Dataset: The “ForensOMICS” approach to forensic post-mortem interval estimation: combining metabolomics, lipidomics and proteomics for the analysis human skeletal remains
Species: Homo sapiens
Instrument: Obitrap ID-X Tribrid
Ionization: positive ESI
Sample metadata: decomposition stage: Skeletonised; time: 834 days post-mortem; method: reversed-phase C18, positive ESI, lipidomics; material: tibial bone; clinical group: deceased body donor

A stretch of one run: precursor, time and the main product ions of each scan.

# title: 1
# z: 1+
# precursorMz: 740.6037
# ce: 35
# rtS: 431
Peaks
    184.073,100
    367.337,28
    311.294,21
    383.332,19
    601.519,18
    230.184,9
    259.922,9
    401.755,8
    143.885,8
    157.102,8
//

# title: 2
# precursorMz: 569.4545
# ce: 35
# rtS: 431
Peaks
    569.454,100
    326.269,2
    327.272,2
    89.059,1
    76.039,1
    345.283,1
    344.280,1
    133.086,1
    177.112,1
    95.085,1
//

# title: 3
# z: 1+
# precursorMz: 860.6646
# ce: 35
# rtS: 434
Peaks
    184.073,100
    133.086,12
    844.647,9
    296.331,5
    664.435,5
    124.999,5
    699.627,5
    177.112,5
    273.081,5
    400.840,4
//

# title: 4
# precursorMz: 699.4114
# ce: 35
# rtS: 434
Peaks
    653.412,100
    569.457,13
    671.423,7
    605.386,4
    699.418,3
    602.994,2
    114.870,2
//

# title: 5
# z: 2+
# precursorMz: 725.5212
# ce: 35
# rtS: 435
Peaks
    133.086,100
    173.463,80
    177.112,48
    221.138,27
    725.521,18
    341.342,15
    385.368,11
    131.070,10
    243.151,10
    916.570,10
//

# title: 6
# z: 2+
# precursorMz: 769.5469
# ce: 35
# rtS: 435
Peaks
    133.086,100
    177.112,50
    173.459,39
    221.138,31
    341.341,22
    769.549,21
    147.360,20
    385.368,15
    761.534,14
    1092.680,13
//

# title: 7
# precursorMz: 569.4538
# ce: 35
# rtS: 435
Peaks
    569.454,100
    250.253,77
    506.494,40
    268.263,10
    238.253,6
    264.269,6
    488.483,6
    89.060,5
    133.086,3
    82.065,2
//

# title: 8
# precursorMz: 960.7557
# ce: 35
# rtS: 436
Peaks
    498.402,100
    322.654,98
    308.937,97
    457.473,96
    484.381,90
    155.959,87
    120.081,75
    127.091,70
    146.156,67
    126.165,65
//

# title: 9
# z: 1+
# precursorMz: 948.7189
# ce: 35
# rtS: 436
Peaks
    133.086,100
    932.700,62
    910.242,39
    367.140,35
    745.537,34
    177.112,34
    265.210,33
    133.081,25
    150.156,25
    112.925,25
//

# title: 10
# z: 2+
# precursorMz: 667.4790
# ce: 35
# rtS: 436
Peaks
    133.086,100
    173.466,100
    173.456,81
    177.112,58
    669.421,32
    659.966,25
    951.761,23
    415.767,20
    463.226,19
    634.130,19
//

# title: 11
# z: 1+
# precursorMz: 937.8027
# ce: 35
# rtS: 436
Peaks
    549.499,100
    100.112,49
    648.569,21
    326.245,7
    583.516,4
    227.175,4
    441.746,4
    742.219,4
    568.470,4
    587.300,4
//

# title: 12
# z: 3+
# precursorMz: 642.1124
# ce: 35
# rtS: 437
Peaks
    173.460,100
    177.112,32
    241.217,28
    429.232,23
    415.255,19
    624.511,19
    1762.942,18
    1752.082,16
    315.292,15
    486.641,15
//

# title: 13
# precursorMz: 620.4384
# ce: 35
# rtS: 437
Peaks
    620.441,100
    89.060,47
    133.086,41
    603.410,30
    277.216,24
    227.201,20
    233.190,15
    177.112,12
    165.091,11
    121.065,10
//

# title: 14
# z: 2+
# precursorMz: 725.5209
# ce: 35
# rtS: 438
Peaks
    133.086,100
    173.465,57
    177.112,47
    173.455,34
    515.482,20
    221.139,15
    199.125,13
    725.520,12
    341.343,9
    243.151,9
//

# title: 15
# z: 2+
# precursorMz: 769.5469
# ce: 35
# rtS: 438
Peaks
    173.462,100
    133.086,61
    177.112,35
    221.139,25
    769.546,21
    341.341,12
    872.541,11
    161.117,10
    385.369,9
    1436.773,9
//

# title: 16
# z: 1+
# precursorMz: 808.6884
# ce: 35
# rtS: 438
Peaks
    231.170,100
    533.468,55
    505.473,51
    763.632,46
    664.562,37
    344.255,23
    735.636,20
    199.180,15
    646.552,13
    227.175,12
//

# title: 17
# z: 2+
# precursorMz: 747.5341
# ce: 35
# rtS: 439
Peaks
    173.457,100
    133.086,96
    177.112,48
    173.467,46
    134.089,27
    184.073,27
    731.541,20
    341.341,17
    221.138,16
    178.115,14
//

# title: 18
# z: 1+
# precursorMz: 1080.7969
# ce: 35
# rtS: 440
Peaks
    133.086,100
    297.907,57
    425.198,55
    733.226,55
    375.314,54
    1020.082,54
    634.253,53
    521.055,53
    841.891,51
    222.007,49
//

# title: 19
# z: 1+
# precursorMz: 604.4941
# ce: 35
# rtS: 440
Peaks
    586.483,100
    163.148,41
    568.473,40
    191.179,31
    95.085,28
    109.101,28
    118.050,24
    550.462,21
    149.132,19
    201.164,18
//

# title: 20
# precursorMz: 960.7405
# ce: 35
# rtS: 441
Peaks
    541.001,100
    287.186,98
    636.101,95
    906.080,93
    482.121,93
    217.032,89
    345.124,89
    108.999,83
    332.234,79
    194.813,76
//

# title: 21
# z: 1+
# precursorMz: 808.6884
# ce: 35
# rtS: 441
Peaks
    231.170,100
    505.473,64
    763.631,61
    533.468,51
    650.548,35
    735.636,25
    664.563,25
    344.255,16
    551.478,14
    185.165,13
//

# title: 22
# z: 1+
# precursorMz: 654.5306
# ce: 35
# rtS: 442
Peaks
    209.081,100
    479.373,66
    167.070,30
    181.086,17
    227.091,15
    297.279,12
    283.263,12
    293.138,11
    191.070,11
    89.059,9
//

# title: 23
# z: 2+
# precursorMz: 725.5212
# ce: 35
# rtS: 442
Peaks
    515.482,100
    623.503,58
    655.530,38
    173.466,33
    133.086,33
    173.456,30
    641.514,25
    581.491,24
    539.482,22
    557.493,20
//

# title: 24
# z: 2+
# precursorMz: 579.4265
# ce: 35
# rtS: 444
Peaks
    173.461,100
    133.086,55
    147.360,42
    177.112,34
    517.462,25
    221.138,23
    459.291,17
    147.369,17
    147.350,16
    396.767,16
//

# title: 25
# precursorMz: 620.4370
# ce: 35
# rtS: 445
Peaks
    620.441,100
    133.086,40
    89.060,36
    603.409,31
    227.200,26
    277.216,22
    121.064,16
    239.149,16
    177.112,13
    87.044,12
//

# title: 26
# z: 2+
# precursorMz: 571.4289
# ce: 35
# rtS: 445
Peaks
    173.460,100
    133.086,95
    555.436,68
    177.112,43
    573.363,39
    147.364,35
    573.506,32
    147.354,32
    134.089,28
    372.230,25
//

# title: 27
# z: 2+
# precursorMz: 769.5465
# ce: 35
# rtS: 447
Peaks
    173.460,100
    133.086,73
    177.112,45
    769.548,24
    221.139,18
    199.125,13
    1137.694,12
    1083.594,12
    1169.853,11
    783.586,11
//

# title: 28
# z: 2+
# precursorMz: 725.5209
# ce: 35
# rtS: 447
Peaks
    515.482,100
    151.075,20
    516.486,14
    173.460,7
    533.493,5
    133.086,5
    581.493,4
    557.493,4
    641.513,4
    623.503,4
//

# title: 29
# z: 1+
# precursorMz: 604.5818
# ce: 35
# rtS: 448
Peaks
    604.581,100
    105.070,7
    500.521,2
    376.260,1
    177.127,1
    159.152,1
    376.763,1
    154.173,1
    138.899,1
    213.949,1
//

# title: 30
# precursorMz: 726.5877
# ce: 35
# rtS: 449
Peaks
    515.486,100
    151.076,26
    89.060,13
    133.087,8
    581.497,5
    139.076,5
    177.113,4
    623.508,4
    539.488,3
    557.497,3
//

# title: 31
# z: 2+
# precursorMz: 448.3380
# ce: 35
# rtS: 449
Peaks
    173.462,100
    133.086,38
    177.112,14
    830.525,10
    849.095,9
    304.162,9
    719.748,9
    330.269,9
    246.690,9
    227.218,8
//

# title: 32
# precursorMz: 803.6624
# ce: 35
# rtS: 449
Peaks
    245.186,100
    559.483,91
    531.488,83
    690.578,30
    644.573,26
    506.199,21
    565.478,21
    409.686,20
    675.191,19
    227.175,19
//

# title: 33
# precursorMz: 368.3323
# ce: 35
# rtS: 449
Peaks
    130.065,100
    368.332,37
    79.950,7
    79.017,6
    67.882,6
//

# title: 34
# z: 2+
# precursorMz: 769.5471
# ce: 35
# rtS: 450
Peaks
    133.086,100
    177.112,41
    173.456,40
    173.466,29
    769.545,21
    761.536,21
    487.507,18
    341.341,16
    221.138,15
    385.368,15
//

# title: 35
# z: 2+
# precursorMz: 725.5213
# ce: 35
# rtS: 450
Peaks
    515.482,100
    151.075,16
    516.486,16
    581.492,7
    133.086,6
    533.492,5
    539.482,4
    641.514,4
    611.501,3
    623.504,3
//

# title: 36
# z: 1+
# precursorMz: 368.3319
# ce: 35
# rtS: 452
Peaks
    130.065,100
    368.332,32
//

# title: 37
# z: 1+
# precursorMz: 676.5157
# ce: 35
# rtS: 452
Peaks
    136.062,100
    676.514,38
    658.558,3
    89.060,2
//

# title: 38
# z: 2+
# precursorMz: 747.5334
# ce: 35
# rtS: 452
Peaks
    173.462,100
    184.073,95
    133.086,92
    177.112,53
    147.362,44
    731.542,23
    134.089,22
    147.352,19
    397.242,18
    749.039,18
//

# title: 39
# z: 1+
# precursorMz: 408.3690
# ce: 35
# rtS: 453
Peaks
    195.123,100
    89.060,86
    196.126,58
    242.220,35
    71.916,28
    254.881,27
    259.919,26
    76.074,24
    84.873,22
//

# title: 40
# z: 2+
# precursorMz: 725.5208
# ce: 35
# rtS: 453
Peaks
    515.482,100
    173.460,57
    133.086,39
    177.112,17
    151.075,13
    516.485,11
    727.028,10
    533.493,10
    221.640,9
    221.138,8
//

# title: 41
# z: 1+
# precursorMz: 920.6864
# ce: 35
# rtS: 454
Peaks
    133.086,100
    403.451,57
    275.757,50
    272.772,48
    173.026,44
    212.773,43
    181.807,41
    100.111,33
    110.065,31
//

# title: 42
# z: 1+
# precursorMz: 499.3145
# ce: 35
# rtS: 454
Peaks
    499.314,100
    288.071,6
    301.079,1
    89.060,1
    290.345,1
    296.160,1
    157.000,1
    162.894,1
    156.043,1
//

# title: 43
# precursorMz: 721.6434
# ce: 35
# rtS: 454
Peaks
    721.650,100
    380.319,25
    439.391,5
    116.071,4
    180.091,3
    169.070,3
    685.865,3
    109.853,3
    427.361,3
    431.735,3
//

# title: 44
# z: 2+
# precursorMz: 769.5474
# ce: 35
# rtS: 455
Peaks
    133.086,100
    177.112,41
    173.456,26
    221.138,26
    173.466,25
    199.125,23
    769.546,23
    761.534,16
    385.368,15
    341.342,15
//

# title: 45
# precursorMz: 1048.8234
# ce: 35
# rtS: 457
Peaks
    309.279,100
    1048.821,30
    259.135,10
    491.022,9
    706.390,9
    314.904,9
    298.089,7
    154.852,7
    129.963,6
    115.966,5
//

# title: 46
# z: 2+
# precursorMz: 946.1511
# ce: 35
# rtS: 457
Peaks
    173.463,100
    177.112,29
    173.454,23
    1288.911,17
    269.286,16
    373.686,15
    634.602,15
    306.238,14
    383.712,14
    205.711,14
//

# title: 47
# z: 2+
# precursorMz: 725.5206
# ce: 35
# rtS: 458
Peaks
    173.465,100
    173.456,68
    133.086,57
    177.112,24
    727.030,16
    385.368,16
    1341.967,16
    378.869,15
    1421.382,15
    434.636,14
//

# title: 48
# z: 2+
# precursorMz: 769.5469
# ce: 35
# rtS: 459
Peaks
    133.086,100
    173.463,94
    177.112,46
    221.138,34
    769.546,32
    173.454,15
    761.030,12
    1257.889,10
    229.651,9
    1048.651,9
//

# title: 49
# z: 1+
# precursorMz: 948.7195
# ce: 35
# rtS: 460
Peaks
    133.086,100
    932.695,61
    177.112,58
    384.203,27
    268.837,26
    330.245,25
    364.997,25
    384.026,24
    421.320,24
    167.069,23
//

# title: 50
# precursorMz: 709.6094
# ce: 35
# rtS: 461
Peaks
    664.462,100
    709.614,93
    496.274,75
    608.400,56
    115.087,44
    552.336,40
    440.210,37
    495.270,33
    383.144,27
    379.336,25
//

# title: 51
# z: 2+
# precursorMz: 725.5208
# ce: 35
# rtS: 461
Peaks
    173.464,100
    133.086,90
    173.455,40
    177.112,29
    134.089,19
    221.138,19
    685.440,13
    309.067,12
    153.450,12
    727.649,12
//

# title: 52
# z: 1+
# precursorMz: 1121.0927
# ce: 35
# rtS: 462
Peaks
    264.268,100
    520.509,62
    521.512,59
    265.272,32
    282.279,13
    252.268,9
    502.499,8
    503.502,7
    283.283,5
    253.271,4
//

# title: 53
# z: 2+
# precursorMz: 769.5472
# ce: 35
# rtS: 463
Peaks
    133.086,100
    173.462,93
    177.112,51
    221.138,29
    769.546,24
    385.368,17
    341.342,16
    1301.928,12
    309.190,12
    761.534,10
//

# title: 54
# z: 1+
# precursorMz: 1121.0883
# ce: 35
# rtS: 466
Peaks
    264.268,100
    520.509,54
    521.512,47
    265.272,29
    282.279,14
    252.268,8
    503.502,5
    502.498,4
    283.283,3
    236.237,2
//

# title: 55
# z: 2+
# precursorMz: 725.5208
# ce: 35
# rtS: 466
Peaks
    133.086,100
    173.460,80
    177.112,39
    147.362,33
    221.138,30
    147.352,28
    717.503,18
    326.578,15
    147.372,14
    131.070,14
//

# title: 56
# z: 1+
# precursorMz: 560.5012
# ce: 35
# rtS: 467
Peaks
    560.501,100
    173.459,3
//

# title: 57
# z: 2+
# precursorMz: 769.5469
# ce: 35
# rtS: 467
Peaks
    133.086,100
    173.459,60
    177.112,49
    221.138,23
    769.545,15
    385.368,14
    1048.650,14
    309.191,13
    265.165,13
    341.340,12
//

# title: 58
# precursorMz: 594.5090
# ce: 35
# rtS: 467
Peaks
    89.060,100
    133.086,72
    195.102,56
    137.074,55
    96.918,52
    340.199,50
    221.138,50
    433.426,48
    209.248,45
//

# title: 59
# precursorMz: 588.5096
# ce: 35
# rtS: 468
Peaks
    588.510,100
    89.060,1
    570.500,1
    133.086,1
    423.950,1
    121.101,1
    120.080,1
    155.164,1
    260.124,1
//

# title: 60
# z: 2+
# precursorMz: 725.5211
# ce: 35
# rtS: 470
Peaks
    133.086,100
    177.112,58
    221.138,40
    384.335,39
    173.463,34
    383.331,28
    341.342,19
    147.361,16
    725.523,15
    199.125,12
//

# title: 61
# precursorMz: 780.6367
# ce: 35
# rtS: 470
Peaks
    332.216,100
    362.925,90
    302.692,87
    331.805,85
    238.210,84
    191.182,82
    109.938,55
    109.942,52
    95.085,46
    85.025,40
//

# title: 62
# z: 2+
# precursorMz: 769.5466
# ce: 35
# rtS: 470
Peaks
    133.086,100
    177.112,62
    173.457,44
    173.466,29
    147.356,26
    221.138,26
    769.544,25
    147.366,20
    147.345,17
    1476.771,16
//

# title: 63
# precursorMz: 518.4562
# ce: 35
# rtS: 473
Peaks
    89.059,100
    151.096,66
    133.086,58
    146.079,32
    249.099,31
    207.035,31
    225.865,29
    87.866,27
//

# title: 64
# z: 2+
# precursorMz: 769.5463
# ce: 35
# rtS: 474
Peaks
    133.086,100
    173.465,58
    177.112,50
    173.456,41
    685.435,37
    221.138,33
    769.545,24
    761.537,20
    341.342,17
    309.190,13
//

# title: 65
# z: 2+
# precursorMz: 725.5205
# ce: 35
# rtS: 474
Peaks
    685.435,100
    133.086,21
    173.457,12
    177.112,9
    173.467,5
    199.125,4
    221.138,4
    1125.825,3
    134.089,3
    685.366,3
//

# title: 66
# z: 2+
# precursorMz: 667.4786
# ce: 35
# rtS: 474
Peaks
    173.463,100
    133.086,86
    147.353,46
    147.363,46
    311.295,46
    669.419,36
    177.112,29
    283.263,28
    556.341,19
    685.872,18
//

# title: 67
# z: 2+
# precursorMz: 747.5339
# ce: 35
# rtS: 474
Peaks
    749.411,100
    133.086,72
    173.464,55
    749.537,49
    177.112,30
    173.455,25
    731.540,21
    749.040,13
    184.073,12
    346.049,11
//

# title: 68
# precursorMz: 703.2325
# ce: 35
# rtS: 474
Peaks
    89.060,100
    133.087,77
    177.113,30
    87.044,19
    221.140,13
    686.515,13
    85.102,11
    313.999,8
    175.097,7
    309.193,7
//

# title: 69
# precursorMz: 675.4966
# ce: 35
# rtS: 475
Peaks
    395.346,100
    89.060,81
    209.168,64
    133.086,61
    448.984,58
    572.576,58
    106.106,52
    267.216,49
    96.901,46
    173.163,45
//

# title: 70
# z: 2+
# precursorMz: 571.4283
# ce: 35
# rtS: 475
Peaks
    133.086,100
    173.465,75
    555.436,55
    147.364,50
    177.112,41
    147.354,40
    173.455,39
    373.234,39
    371.228,37
    573.434,33
//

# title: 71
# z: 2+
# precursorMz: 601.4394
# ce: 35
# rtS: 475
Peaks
    173.465,100
    133.086,98
    173.455,50
    177.112,49
    134.089,18
    585.448,17
    117.091,16
    933.014,14
    221.138,14
    417.265,14
//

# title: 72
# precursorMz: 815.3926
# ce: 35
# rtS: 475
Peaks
    685.435,100
    184.073,6
    815.392,5
    153.138,4
    685.504,3
    685.365,3
    89.059,2
//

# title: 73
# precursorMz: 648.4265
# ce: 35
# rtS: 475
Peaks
    545.567,100
    287.966,84
    295.321,71
    644.290,70
    354.886,70
    214.890,69
    184.849,68
    639.089,68
    546.281,67
//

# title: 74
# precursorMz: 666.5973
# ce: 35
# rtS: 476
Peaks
    666.597,100
    610.401,44
    497.273,35
    498.275,35
    554.338,28
    441.210,20
    553.334,20
    385.147,16
    442.212,15
    609.397,12
//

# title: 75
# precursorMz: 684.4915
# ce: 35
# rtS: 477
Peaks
    667.467,100
    498.275,52
    611.403,52
    499.278,32
    497.272,30
    610.399,22
    442.211,22
    555.341,21
    554.338,20
    441.210,17
//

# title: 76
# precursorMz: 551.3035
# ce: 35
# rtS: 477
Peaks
    495.266,100
    89.059,54
    327.077,41
    439.203,41
    327.113,40
    126.992,39
    159.189,36
    190.972,32
    135.153,29
//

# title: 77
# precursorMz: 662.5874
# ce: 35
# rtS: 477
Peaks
    662.587,100
    495.268,67
    383.142,60
    551.331,41
    327.079,39
    452.927,36
    89.065,36
    304.996,33
    170.880,32
    243.213,31
//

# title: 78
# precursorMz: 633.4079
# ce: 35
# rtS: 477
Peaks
    456.498,100
    493.316,90
    134.934,85
    228.248,85
    446.321,83
    586.617,80
    148.028,79
//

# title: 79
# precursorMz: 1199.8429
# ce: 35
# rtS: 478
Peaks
    537.395,100
    685.435,54
    537.536,7
    282.279,7
    1005.935,6
    866.137,6
    646.172,6
    1016.171,6
    1129.958,6
    496.119,5
//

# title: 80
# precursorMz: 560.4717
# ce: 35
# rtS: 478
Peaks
    168.087,100
    121.847,89
    78.079,89
//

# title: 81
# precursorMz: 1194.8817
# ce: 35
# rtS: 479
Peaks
    663.453,100
    495.266,85
    439.204,43
    551.329,37
    607.391,37
    383.141,22
    689.274,12
    753.447,12
    365.682,11
    224.240,11
//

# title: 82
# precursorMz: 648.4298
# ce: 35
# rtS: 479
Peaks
    591.511,100
    89.060,96
    546.598,84
    329.799,79
    92.061,78
    367.011,77
    242.954,70
//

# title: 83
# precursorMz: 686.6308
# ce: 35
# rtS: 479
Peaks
    569.575,100
    133.086,81
//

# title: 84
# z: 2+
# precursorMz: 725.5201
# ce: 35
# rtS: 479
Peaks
    685.435,100
    686.439,67
    173.465,40
    133.086,29
    173.455,22
    177.112,11
    134.089,8
    367.338,7
    221.138,6
    962.604,6
//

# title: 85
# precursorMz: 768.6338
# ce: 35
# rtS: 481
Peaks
    515.482,100
    581.492,31
    655.529,31
    557.492,27
    539.482,22
    599.503,18
    151.075,16
    155.070,12
    533.493,7
    623.503,5
//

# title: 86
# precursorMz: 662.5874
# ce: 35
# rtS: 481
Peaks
    662.587,100
    607.390,2
    495.268,1
    383.140,1
    439.203,1
    527.484,1
    560.337,1
    319.058,1
    352.345,1
    327.078,1
//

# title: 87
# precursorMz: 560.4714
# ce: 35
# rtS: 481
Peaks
    369.353,100
    269.248,62
    543.562,58
    92.990,51
    406.334,47
    122.865,45
    443.484,43
    303.168,42
    452.117,39
    178.844,39
//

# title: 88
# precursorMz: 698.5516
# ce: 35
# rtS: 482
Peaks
    311.295,100
    383.334,91
    89.060,76
    492.433,61
    259.172,60
    315.291,57
    288.269,52
    646.084,51
    303.250,51
    275.202,50
//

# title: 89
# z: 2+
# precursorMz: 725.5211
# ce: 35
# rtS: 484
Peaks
    173.462,100
    133.086,52
    177.112,22
    221.138,18
    718.010,15
    727.656,13
    1162.299,11
    134.089,11
    785.488,10
    313.916,10
//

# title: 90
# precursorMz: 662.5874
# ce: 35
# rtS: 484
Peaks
    662.587,100
    617.597,1
    336.326,1
    353.353,1
//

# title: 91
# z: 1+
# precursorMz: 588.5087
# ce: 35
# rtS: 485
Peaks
    588.510,100
    461.475,1
    570.498,1
    89.060,1
    431.014,1
    530.941,1
    190.850,1
    92.019,1
    271.102,1
    253.775,1
//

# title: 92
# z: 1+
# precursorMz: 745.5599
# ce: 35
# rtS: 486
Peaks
    745.559,100
    604.538,1
    133.086,1
//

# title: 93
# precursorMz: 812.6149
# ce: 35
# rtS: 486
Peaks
    184.073,100
    812.618,21
    125.000,5
    89.107,4
    440.984,2
    389.139,2
    378.753,2
//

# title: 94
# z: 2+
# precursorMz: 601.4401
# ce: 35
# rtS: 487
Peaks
    173.458,100
    133.086,59
    177.112,21
    173.467,15
    417.260,15
    134.089,13
    221.138,12
    663.468,12
    216.988,10
    328.024,10
//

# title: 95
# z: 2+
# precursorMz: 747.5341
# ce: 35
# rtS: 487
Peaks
    173.461,100
    133.086,96
    749.660,65
    147.361,38
    177.112,36
    749.034,25
    731.541,25
    147.352,23
    221.138,20
    313.274,19
//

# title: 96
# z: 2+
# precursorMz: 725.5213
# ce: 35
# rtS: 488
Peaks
    133.086,100
    173.461,88
    177.112,41
    221.138,28
    718.009,18
    1213.883,15
    717.513,14
    291.544,14
    756.573,12
    531.134,12
//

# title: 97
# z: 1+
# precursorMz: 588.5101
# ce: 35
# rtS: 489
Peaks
    588.509,100
    89.060,2
    570.495,2
    556.561,1
    95.085,1
    448.510,1
    289.350,1
    133.086,1
    249.143,1
    487.491,1
//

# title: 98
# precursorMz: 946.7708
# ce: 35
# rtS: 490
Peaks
    946.775,100
    133.086,32
    501.064,23
    255.219,21
    222.152,20
    225.961,18
    146.001,18
    327.905,18
    325.300,18
    256.113,18
//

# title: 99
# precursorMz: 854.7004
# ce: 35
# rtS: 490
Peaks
    852.423,100
    734.582,93
    541.840,92
    272.195,89
    163.017,71
    114.914,58
    120.875,53
    104.847,48
//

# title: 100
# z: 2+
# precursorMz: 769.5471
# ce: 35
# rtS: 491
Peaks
    133.086,100
    173.462,68
    177.112,37
    769.547,27
    221.138,17
    761.537,13
    341.341,12
    1212.871,12
    1036.773,9
    960.595,8
//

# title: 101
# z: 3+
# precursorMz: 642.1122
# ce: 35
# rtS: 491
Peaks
    173.457,100
    173.466,60
    574.518,40
    177.112,29
    429.233,20
    241.216,19
    624.513,19
    1624.747,18
    693.915,16
    1090.247,15
//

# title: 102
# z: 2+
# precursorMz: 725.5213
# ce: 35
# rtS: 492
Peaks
    133.086,100
    173.457,57
    177.112,46
    173.467,24
    341.341,19
    717.509,17
    221.138,14
    725.522,14
    385.368,11
    1169.851,11
//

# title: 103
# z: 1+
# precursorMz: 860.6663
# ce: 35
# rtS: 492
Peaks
    133.086,100
    579.534,66
    177.112,61
    844.647,60
    298.967,33
    747.901,32
    475.036,32
    318.019,30
    228.130,30
    230.762,29
//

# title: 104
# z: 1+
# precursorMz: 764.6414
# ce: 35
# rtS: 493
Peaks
    184.073,100
    185.076,25
    626.610,25
    638.726,24
    736.243,23
    245.963,22
    351.297,21
    718.630,21
    165.126,20
    135.153,18
//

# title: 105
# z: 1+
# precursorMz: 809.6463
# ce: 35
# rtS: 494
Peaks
    184.073,100
    125.000,8
    529.770,6
    227.997,6
    173.845,5
    248.032,5
    221.104,5
    119.094,4
    94.062,3
    89.988,3
//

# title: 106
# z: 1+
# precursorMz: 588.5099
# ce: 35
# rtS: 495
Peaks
    588.509,100
    89.059,2
    571.487,1
    330.862,1
    570.499,1
    525.987,1
    508.206,1
    106.905,1
    279.093,1
    289.693,1
//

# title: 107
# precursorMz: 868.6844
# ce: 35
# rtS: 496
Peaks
    160.916,100
    795.703,96
    309.845,85
    115.088,49
//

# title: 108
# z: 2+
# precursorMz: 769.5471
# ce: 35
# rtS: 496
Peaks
    133.086,100
    173.459,80
    177.112,56
    221.138,29
    341.342,16
    761.532,15
    769.541,14
    265.165,12
    1004.617,11
    1168.846,11
//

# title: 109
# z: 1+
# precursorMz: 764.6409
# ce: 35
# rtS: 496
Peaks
    184.073,100
    297.100,83
    465.356,76
    355.760,74
    322.833,72
    713.568,70
    199.002,63
    149.937,62
    171.896,56
    127.086,49
//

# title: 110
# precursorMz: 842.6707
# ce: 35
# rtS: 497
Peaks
    842.671,100
    509.488,87
    408.410,84
    353.152,79
    325.698,79
    208.937,73
    228.985,73
    190.244,64
    213.216,64
    200.864,64
//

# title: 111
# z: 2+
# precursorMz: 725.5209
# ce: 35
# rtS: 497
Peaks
    173.465,100
    367.337,87
    383.331,78
    133.086,76
    173.454,43
    177.112,42
    384.335,33
    221.138,24
    727.023,20
    341.343,15
//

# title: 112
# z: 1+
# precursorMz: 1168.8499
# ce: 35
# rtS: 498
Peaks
    133.086,100
    373.039,45
    726.112,32
    291.028,31
    557.894,29
    432.296,29
    150.847,28
    488.898,28
    385.888,27
    142.858,20
//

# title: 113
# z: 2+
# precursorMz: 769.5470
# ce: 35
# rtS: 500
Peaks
    133.086,100
    177.112,57
    173.459,43
    221.138,28
    147.362,18
    769.547,16
    229.652,16
    309.191,15
    341.342,15
    147.352,14
//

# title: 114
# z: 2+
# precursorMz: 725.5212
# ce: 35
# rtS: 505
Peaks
    367.337,100
    133.086,72
    177.112,40
    383.331,35
    173.465,16
    147.359,13
    221.138,12
    173.455,12
    718.010,10
    134.089,10
//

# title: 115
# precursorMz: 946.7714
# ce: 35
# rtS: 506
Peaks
    946.779,100
    685.930,41
    346.273,37
    703.838,35
    250.810,34
    444.926,33
    358.307,32
    240.055,31
    258.738,31
    266.717,30
//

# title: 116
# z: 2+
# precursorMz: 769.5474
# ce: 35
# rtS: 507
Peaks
    133.086,100
    177.112,57
    173.464,28
    769.553,23
    628.602,18
    341.342,15
    221.139,14
    385.368,13
    1257.901,12
    1345.959,11
//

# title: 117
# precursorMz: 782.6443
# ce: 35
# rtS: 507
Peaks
    643.912,100
    329.132,91
    370.401,90
    134.994,83
    130.008,68
//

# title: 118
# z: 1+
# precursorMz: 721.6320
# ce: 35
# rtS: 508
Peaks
    721.638,100
    353.233,12
    663.042,1
    592.761,1
    708.368,1
    303.053,1
    238.099,1
    439.253,1
    108.848,1
    303.077,1
//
